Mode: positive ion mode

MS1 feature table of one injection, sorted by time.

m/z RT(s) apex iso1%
130.973 669 2.1e1 -
169.985 669 1.1e1 -
139.996 670 3.1e1 -
243.900 670 9.1e0 -
158.970 670 4.2e1 -
155.006 670 3.2e1 -
125.968 670 1.0e1 -
142.996 670 7.1e0 -
124.965 670 4.1e0 -
479.301 671 1.8e1 -
596.331 671 8.1e0 -
101.512 671 8.1e0 -
110.521 671 7.1e0 -
101.012 671 6.9e0 -
102.132 671 6.1e0 -
126.957 671 4.1e0 -
580.291 672 1.4e1 -
111.525 672 2.7e1 -
141.000 672 2.1e1 -
632.216 672 9.1e0 -
184.996 673 3.2e1 -
145.959 673 8.7e0 -
354.301 673 8.1e0 -
243.890 673 1.0e1 -
635.210 674 9.1e0 -
353.283 675 2.7e1 -
165.993 675 1.1e1 -
274.860 675 6.5e0 -
130.012 675 5.1e0 -
113.516 675 4.1e0 -
102.095 675 1.2e1 -
117.959 675 7.3e0 -
158.967 676 3.7e1 -
158.014 676 1.1e1 -
125.972 676 7.1e0 -
154.006 676 6.1e0 -
141.004 676 1.3e1 -
112.972 676 6.9e0 -
522.305 677 3.2e1 -
487.255 677 4.1e1 -
115.970 677 2.4e1 -
145.965 677 1.2e1 -
102.099 677 8.1e0 -
489.282 677 5.1e0 -
102.016 677 4.1e0 -
223.997 678 1.0e1 -
263.244 678 7.1e0 -
139.990 678 4.2e1 -
201.017 679 2.0e1 -
142.994 679 1.1e1 -
470.244 679 6.1e0 -
184.989 679 2.2e1 -
137.973 679 9.1e0 -
109.525 679 4.1e0 -
241.898 680 1.7e1 -
125.967 680 4.1e0 -
335.267 680 4.2e1 -
115.973 680 2.0e1 -
182.997 680 1.9e1 -
139.021 680 8.7e0 -
561.186 681 1.4e1 -
183.977 681 6.1e0 -
102.130 681 5.1e0 -
184.993 681 2.3e1 -
186.974 682 3.0e1 -
313.908 682 4.1e0 -
537.303 682 8.1e0 -
125.983 682 5.1e0 -
155.004 683 2.6e1 -
469.255 683 1.8e1 -
636.216 683 6.1e0 -
287.145 683 4.1e0 -
143.967 683 3.0e1 -
112.971 683 7.5e0 -
117.971 683 7.5e0 -
149.026 683 7.1e0 -
113.020 684 2.0e1 -
101.512 684 7.1e0 -
128.959 684 2.5e1 -
127.974 684 4.1e0 -
130.971 685 2.0e1 -
144.987 685 8.1e0 -
101.071 686 1.4e1 -
560.216 686 5.7e0 -
335.267 687 4.2e1 -
538.322 687 8.1e0 -
633.199 687 6.1e0 -
126.961 687 5.1e0 -
109.032 687 4.1e0 -
261.230 688 1.2e1 -
487.254 688 2.7e1 -
184.991 688 2.5e1 -
533.365 688 6.1e0 -
114.017 688 4.1e0 -
102.033 690 5.1e0 -
265.869 690 5.1e0 -
452.257 690 1.7e1 -
282.916 690 6.1e0 -
568.251 691 1.7e1 -
130.974 692 2.5e1 -
333.260 692 2.1e1 -
102.097 692 1.5e1 -
597.319 692 1.2e1 -
111.989 692 8.5e0 -
142.967 692 6.2e0 -
182.989 693 2.7e1 -
337.286 693 2.4e1 -
286.133 693 4.1e0 -
524.371 693 4.1e0 -
487.260 694 3.1e1 -
579.298 694 1.7e1 -
338.302 694 5.1e0 -
110.524 694 7.1e0 -
110.021 695 3.0e1 -
176.984 696 6.1e0 -
101.508 696 4.1e0 -
204.152 696 4.1e0 -
165.989 697 1.0e1 -
178.999 697 6.1e0 -
141.001 698 2.2e1 -
101.513 698 8.8e0 -
101.019 698 6.1e0 -
158.970 699 3.1e1 -
111.986 699 1.4e1 -
287.637 700 5.1e0 -
538.312 700 5.1e0 -
113.018 701 1.2e1 -
164.003 701 8.1e0 -
143.967 701 2.8e1 -
112.522 701 2.0e1 -
633.206 702 6.1e0 -
184.989 702 2.8e1 -
117.973 702 6.9e0 -
279.243 703 3.9e1 -
261.223 703 1.5e1 -
125.971 703 9.3e0 -
102.035 703 5.8e0 -
130.010 704 5.1e0 -
143.970 705 2.9e1 -
335.269 705 2.0e1 -
165.994 705 1.5e1 -
100.018 705 1.2e1 -
243.895 705 1.1e1 -
156.993 705 8.1e0 -
280.237 705 7.1e0 -
184.996 706 3.2e1 -
112.524 707 1.7e1 -
128.958 707 3.2e1 -
158.968 708 3.5e1 -
201.014 708 1.4e1 -
102.034 708 5.1e0 -
184.992 709 3.2e1 -
100.013 709 1.1e1 -
336.277 709 4.1e0 -
142.998 709 1.3e1 -
113.021 710 2.2e1 -
522.289 710 1.4e1 -
117.967 710 1.3e1 -
142.995 711 1.0e1 -
138.985 711 9.4e0 -
102.128 711 7.1e0 -
139.993 712 4.1e1 -
101.077 712 1.3e1 -
349.308 712 1.1e1 -
117.970 712 1.0e1 -
111.980 712 9.1e0 -
114.021 712 5.1e0 -
101.009 712 7.1e0 -
101.015 713 7.1e0 -
279.247 713 2.5e1 -
137.982 713 6.1e0 -
115.965 715 1.9e1 -
496.354 715 1.7e1 -
110.023 715 3.6e1 -
158.971 715 3.2e1 -
145.967 715 1.2e1 -
528.424 716 3.1e1 -
542.441 716 1.2e1 -
446.325 716 1.1e1 -
155.007 716 1.9e1 -
572.450 716 1.4e1 -
223.997 717 1.4e1 -
144.996 717 1.1e1 -
142.998 717 9.8e0 -
242.897 717 7.1e0 -
454.385 717 4.2e1 -
424.372 717 2.9e1 -
241.897 717 1.6e1 -
381.356 717 1.1e1 -
101.511 717 7.1e0 -
445.322 718 4.1e1 -
468.387 718 1.9e1 -
243.898 718 1.4e1 -
507.268 718 5.1e0 -
313.246 718 3.3e1 -
156.995 718 1.3e1 -
112.963 718 1.0e1 -
292.268 719 7.1e0 -
542.449 719 9.1e0 -
109.023 719 4.1e0 -
140.963 720 1.2e1 -
485.405 720 1.2e1 -
109.523 720 5.1e0 -
379.313 720 4.2e1 -
138.983 720 1.1e1 -
153.128 720 4.8e0 -
415.310 721 2.4e1 -
165.994 721 1.3e1 -
424.379 722 2.9e1 -
454.400 722 2.7e1 -
291.265 722 1.8e1 -
137.972 722 1.1e1 -
101.513 722 7.1e0 -
102.130 722 7.1e0 -
196.009 722 6.8e0 -
410.359 722 4.3e1 -
533.387 722 1.4e1 -
183.976 722 6.1e0 -
143.968 723 3.1e1 -
126.966 723 9.1e0 -
101.016 724 6.1e0 -
182.205 724 4.1e0 -
528.414 725 1.9e1 -
101.012 725 1.2e1 -
141.001 726 2.5e1 -
371.294 726 2.3e1 -
101.508 726 9.1e0 -
349.304 726 2.4e1 -
424.364 726 2.4e1 -
100.015 726 1.7e1 -
484.388 727 3.3e1 -
112.966 727 1.3e1 -
138.987 727 1.3e1 -
182.980 727 3.7e1 -
459.322 727 1.2e1 -
117.965 727 1.2e1 -
572.428 727 9.1e0 -
380.345 728 4.2e1 -
145.961 728 1.4e1 -
114.019 728 9.1e0 -
113.018 728 1.8e1 -
101.071 728 1.3e1 -
394.367 728 1.2e1 -
109.524 728 8.1e0 -
512.437 728 6.7e0 -
128.954 729 1.7e1 -
179.002 729 9.7e0 -
358.277 729 9.1e0 -
336.301 730 2.3e1 -
455.397 730 1.1e1 -
542.442 730 6.1e0 -
102.132 730 5.1e0 -
522.372 730 4.1e1 -
396.353 730 3.0e1 -
468.392 730 1.2e1 -
133.933 730 5.1e0 -
101.011 730 5.1e0 -
184.992 731 4.4e1 -
201.015 731 1.7e1 -
467.358 731 9.2e0 -
149.956 731 7.1e0 -
151.966 731 6.1e0 -
337.272 731 4.1e0 -
497.346 731 2.7e1 -
498.428 731 1.4e1 -
100.514 732 4.1e1 -
115.971 732 2.6e1 -
454.388 732 1.8e1 -
114.980 732 9.1e0 -
397.354 732 8.1e0 -
143.966 733 3.5e1 -
100.978 733 5.1e0 -
502.376 733 4.1e0 -
184.996 733 3.6e1 -
114.021 733 6.1e0 -
438.383 733 5.1e0 -
111.524 734 3.5e1 -
182.973 734 3.1e1 -
100.017 734 1.6e1 -
393.341 734 1.3e1 -
125.972 734 1.2e1 -
178.999 734 7.1e0 -
110.518 734 4.1e0 -
245.890 735 1.2e1 -
185.995 735 8.0e0 -
109.971 735 5.1e0 -
112.966 735 1.2e1 -
304.900 736 4.1e0 -
415.322 737 1.8e1 -
151.991 737 6.1e0 -
532.395 737 7.1e0 -
164.000 737 6.1e0 -
130.972 738 1.4e1 -
139.026 738 5.1e0 -
155.010 738 1.6e1 -
272.890 738 8.1e0 -
127.973 738 6.1e0 -
145.961 739 2.1e1 -
137.969 739 1.1e1 -
165.995 740 1.4e1 -
201.011 740 1.2e1 -
114.022 740 6.1e0 -
231.963 740 4.1e0 -
224.000 741 2.3e1 -
100.015 741 1.1e1 -
243.889 741 1.7e1 -
102.135 743 1.0e1 -
282.918 743 8.1e0 -
166.987 743 6.9e0 -
254.919 743 5.1e0 -
517.370 743 5.1e0 -
128.958 744 1.7e1 -
137.966 745 1.2e1 -
100.967 745 8.1e0 -
101.512 745 7.8e0 -
140.965 745 1.5e1 -
125.971 745 8.7e0 -
143.964 746 3.4e1 -
241.892 746 2.4e1 -
201.023 746 1.1e1 -
110.532 746 6.1e0 -
115.971 746 3.0e1 -
256.929 747 9.1e0 -
141.002 747 2.9e1 -
142.998 747 1.5e1 -
149.961 747 8.1e0 -
158.968 748 2.6e1 -
130.971 748 1.1e1 -
167.995 748 5.6e0 -
127.977 748 4.1e0 -
145.964 749 2.1e1 -
391.297 749 6.1e0 -
201.014 749 1.3e1 -
149.994 750 7.1e0 -
146.987 750 5.1e0 -
144.989 750 7.1e0 -
195.996 750 5.1e0 -
130.024 751 6.1e0 -
149.030 751 2.8e1 -
523.376 752 1.6e1 -
512.430 752 1.9e1 -
526.455 752 7.1e0 -
295.913 752 7.1e0 -
111.982 752 6.4e0 -
109.021 752 4.1e0 -
141.004 753 2.5e1 -
128.955 753 1.5e1 -
101.511 753 1.0e1 -
111.523 753 4.1e1 -
149.031 753 3.0e1 -
115.970 753 2.6e1 -
556.466 753 1.1e1 -
102.515 753 5.4e0 -
144.996 754 1.3e1 -
101.013 754 8.1e0 -
205.094 754 7.1e0 -
186.986 754 2.8e1 -
100.964 754 5.0e0 -
101.071 755 1.1e1 -
109.521 755 4.1e0 -
165.994 756 1.8e1 -
113.969 756 4.0e1 -
241.892 756 2.4e1 -
163.994 756 7.1e0 -
523.374 756 7.1e0 -
128.959 757 1.1e1 -
159.974 757 7.1e0 -
114.021 758 7.1e0 -
468.399 759 2.2e1 -
158.967 759 2.1e1 -
124.967 759 8.1e0 -
113.523 759 7.1e0 -
469.393 759 5.1e0 -
407.353 759 1.2e1 -
100.957 760 6.3e0 -
155.004 760 1.4e1 -
149.958 760 6.6e0 -
225.005 760 5.1e0 -
100.017 761 1.5e1 -
142.999 761 1.5e1 -
223.994 761 1.5e1 -
517.388 761 1.1e1 -
163.991 761 7.1e0 -
340.367 762 1.2e1 -
429.337 762 2.5e1 -
128.958 763 1.3e1 -
159.967 763 7.1e0 -
140.470 763 4.1e0 -
408.363 763 9.1e0 -
182.975 764 4.0e1 -
473.349 764 2.0e1 -
102.510 764 9.1e0 -
130.970 764 8.5e0 -
110.524 764 7.1e0 -
101.013 765 1.3e1 -
385.302 765 7.1e0 -
143.967 765 4.2e1 -
430.333 765 1.2e1 -
143.003 765 1.0e1 -
491.276 765 5.1e0 -
